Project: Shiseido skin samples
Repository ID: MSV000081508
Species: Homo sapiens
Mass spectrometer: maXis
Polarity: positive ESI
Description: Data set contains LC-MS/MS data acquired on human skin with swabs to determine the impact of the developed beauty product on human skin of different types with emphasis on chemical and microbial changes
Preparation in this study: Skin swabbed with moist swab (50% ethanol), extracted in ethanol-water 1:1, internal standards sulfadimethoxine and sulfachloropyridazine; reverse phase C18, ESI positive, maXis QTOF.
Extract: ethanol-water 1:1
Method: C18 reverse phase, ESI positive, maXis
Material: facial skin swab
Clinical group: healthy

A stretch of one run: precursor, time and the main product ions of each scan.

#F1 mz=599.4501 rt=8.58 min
|mz|RA|
|---:|---:|
|599.445|100|
|552.773|8|
|366.796|7|
|87.043|6|
|327.201|6|
|151.074|5|
|301.133|5|
|445.322|4|
|400.271|4|
|596.698|4|
|345.202|4|
|400.832|4|
|205.159|3|
|482.764|3|
|596.859|3|
|536.763|3|
|563.672|2|
|596.500|2|
|309.272|2|
|597.393|2|
|210.824|1|
|432.238|1|

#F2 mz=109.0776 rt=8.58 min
|mz|RA|
|---:|---:|
|109.077|100|
|100.511|35|

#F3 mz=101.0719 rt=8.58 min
|mz|RA|
|---:|---:|
|101.072|100|
|101.111|10|

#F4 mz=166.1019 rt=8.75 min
|mz|RA|
|---:|---:|
|125.086|100|
|148.086|78|

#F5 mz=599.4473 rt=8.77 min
|mz|RA|
|---:|---:|
|499.356|100|
|599.451|57|
|457.349|27|
|500.382|20|
|567.421|19|
|226.958|18|
|565.771|15|
|232.996|12|
|299.190|12|
|458.350|12|
|512.980|10|
|450.828|9|
|213.071|9|
|490.814|9|
|153.054|9|
|562.786|9|
|393.205|8|
|532.167|7|
|596.898|7|
|560.721|7|
|394.282|6|
|501.361|6|

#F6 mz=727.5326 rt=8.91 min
|mz|RA|
|---:|---:|
|559.382|100|
|727.534|64|
|517.371|37|
|560.380|36|
|685.435|18|
|686.437|11|
|695.499|8|
|709.531|5|
|301.143|5|
|518.376|5|
|561.385|5|
|499.356|4|
|696.515|4|
|117.093|4|
|641.508|4|
|701.225|4|
|126.107|3|
|559.457|3|
|389.194|3|
|537.387|3|
|191.939|3|
|560.231|3|

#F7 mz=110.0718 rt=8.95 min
|mz|RA|
|---:|---:|
|110.074|100|
|106.017|41|
|100.938|40|

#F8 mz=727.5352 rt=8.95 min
|mz|RA|
|---:|---:|
|685.440|100|
|727.539|70|
|559.383|52|
|687.450|44|
|560.382|35|
|686.442|32|
|309.286|23|
|518.378|22|
|149.093|19|
|517.380|19|
|209.136|18|
|683.164|17|
|322.841|17|
|507.292|16|
|135.097|16|
|725.554|16|
|608.397|15|
|697.503|15|
|594.741|15|
|561.387|14|
|683.630|14|
|227.235|13|

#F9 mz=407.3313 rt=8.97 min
|mz|RA|
|---:|---:|
|407.330|100|
|362.826|15|
|274.723|10|
|367.092|9|
|270.935|7|
|405.324|3|
|202.910|2|
|331.733|2|
|401.140|2|

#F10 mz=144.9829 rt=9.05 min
|mz|RA|
|---:|---:|
|121.966|100|
|144.981|82|
|103.956|24|
|123.963|16|
|122.010|10|
|131.960|7|

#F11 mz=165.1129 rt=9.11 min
|mz|RA|
|---:|---:|
|124.088|100|
|148.090|25|
|140.042|10|

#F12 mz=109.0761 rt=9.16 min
|mz|RA|
|---:|---:|
|109.078|100|
|98.007|14|

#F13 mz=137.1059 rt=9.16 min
|mz|RA|
|---:|---:|
|137.109|100|
|96.087|40|

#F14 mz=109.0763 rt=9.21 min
|mz|RA|
|---:|---:|
|109.075|100|
|109.514|45|
|108.092|33|

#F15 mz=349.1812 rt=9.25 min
|mz|RA|
|---:|---:|
|320.908|100|

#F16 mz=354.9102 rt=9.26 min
|mz|RA|
|---:|---:|
|240.917|100|
|300.885|27|
|241.920|25|
|338.888|25|
|242.912|23|
|311.927|22|
|278.913|16|
|218.937|15|
|310.896|13|
|137.090|8|
|244.926|5|
|308.915|4|

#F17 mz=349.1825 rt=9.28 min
|mz|RA|
|---:|---:|
|349.183|100|
|347.297|15|
|282.877|14|
|323.985|11|
|213.079|10|
|303.235|9|
|347.212|7|

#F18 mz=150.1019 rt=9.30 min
|mz|RA|
|---:|---:|
|150.101|100|
|122.025|7|

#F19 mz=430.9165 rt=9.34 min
|mz|RA|
|---:|---:|
|226.951|100|
|278.906|73|
|300.892|60|
|262.949|44|
|429.277|42|
|294.940|36|
|328.853|33|
|90.976|32|
|368.871|32|
|123.054|29|
|228.879|29|
|227.954|23|
|358.302|23|
|380.965|21|
|301.181|14|
|301.008|11|
|310.212|8|
|297.117|5|

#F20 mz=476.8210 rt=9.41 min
|mz|RA|
|---:|---:|
|344.813|100|
|430.810|66|
|362.831|56|
|360.834|41|
|316.862|40|
|345.867|35|
|218.927|30|
|460.784|30|
|429.277|29|
|306.891|27|
|406.332|26|
|384.764|23|
|268.065|23|
|384.796|23|
|389.866|22|
|240.921|21|
|346.810|20|
|345.817|19|
|307.100|10|
|281.751|10|
|116.046|7|
|280.096|5|

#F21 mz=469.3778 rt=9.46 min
|mz|RA|
|---:|---:|
|469.376|100|
|422.793|21|
|352.819|8|
|362.826|8|
|398.918|8|
|423.791|7|
|226.952|7|
|287.175|7|
|398.973|7|
|173.019|6|
|262.869|6|
|421.795|6|
|420.844|6|
|368.291|6|
|104.970|5|
|336.983|5|
|332.078|5|
|300.881|5|
|234.973|4|
|332.819|4|
|334.827|3|
|424.962|3|

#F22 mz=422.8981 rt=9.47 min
|mz|RA|
|---:|---:|
|360.852|100|
|376.890|79|
|240.918|75|
|80.947|35|
|308.914|32|
|222.908|25|
|242.931|25|
|379.876|25|
|376.940|25|
|285.815|23|
|301.073|22|
|309.918|22|
|279.900|18|
|331.883|17|
|226.968|16|
|280.916|16|
|241.916|15|
|338.874|14|
|377.900|12|
|224.019|10|
|131.986|7|
|242.205|6|

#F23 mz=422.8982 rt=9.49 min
|mz|RA|
|---:|---:|
|240.920|100|
|226.961|34|
|308.901|32|
|216.926|32|
|222.910|31|
|378.868|28|
|242.935|26|
|348.897|26|
|262.902|22|
|249.988|21|
|363.257|21|
|181.079|19|
|132.991|17|
|286.985|17|
|278.903|17|
|356.153|16|
|151.093|15|
|360.854|15|
|359.851|14|
|330.891|14|
|218.920|12|
|377.084|11|

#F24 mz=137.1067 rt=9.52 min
|mz|RA|
|---:|---:|
|137.107|100|
|98.148|7|

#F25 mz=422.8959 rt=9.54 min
|mz|RA|
|---:|---:|
|240.917|100|
|376.894|78|
|80.947|50|
|320.862|49|
|222.912|42|
|242.921|41|
|300.871|37|
|354.970|34|
|223.913|34|
|280.924|31|
|286.981|31|
|338.936|30|
|241.926|29|
|376.925|29|
|354.795|27|
|360.851|27|
|394.779|27|
|342.843|25|
|308.901|24|
|226.947|22|
|377.891|20|
|161.017|19|

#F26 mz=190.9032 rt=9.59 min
|mz|RA|
|---:|---:|
|110.061|100|
|148.088|91|

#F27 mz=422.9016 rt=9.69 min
|mz|RA|
|---:|---:|
|222.910|100|
|240.922|53|
|308.905|41|
|226.953|37|
|244.887|30|
|344.804|26|
|262.895|22|
|358.846|22|
|216.923|21|
|310.842|19|
|308.957|18|
|161.021|18|
|242.924|18|
|309.912|17|
|312.879|17|
|310.902|15|
|379.851|15|
|348.907|14|
|376.895|12|
|294.929|12|
|360.855|12|
|311.858|11|

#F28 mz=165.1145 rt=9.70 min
|mz|RA|
|---:|---:|
|148.087|100|
|139.122|89|
|125.068|70|
|111.843|22|

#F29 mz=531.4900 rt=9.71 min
|mz|RA|
|---:|---:|
|531.494|100|
|226.948|26|
|529.341|14|
|158.963|13|
|256.966|12|
|294.934|11|
|280.082|11|
|529.427|9|
|232.102|9|
|492.999|9|
|189.048|9|
|261.131|9|
|322.860|7|
|397.057|7|
|487.364|5|
|410.085|5|

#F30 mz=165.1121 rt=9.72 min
|mz|RA|
|---:|---:|
|165.112|100|
|124.088|44|
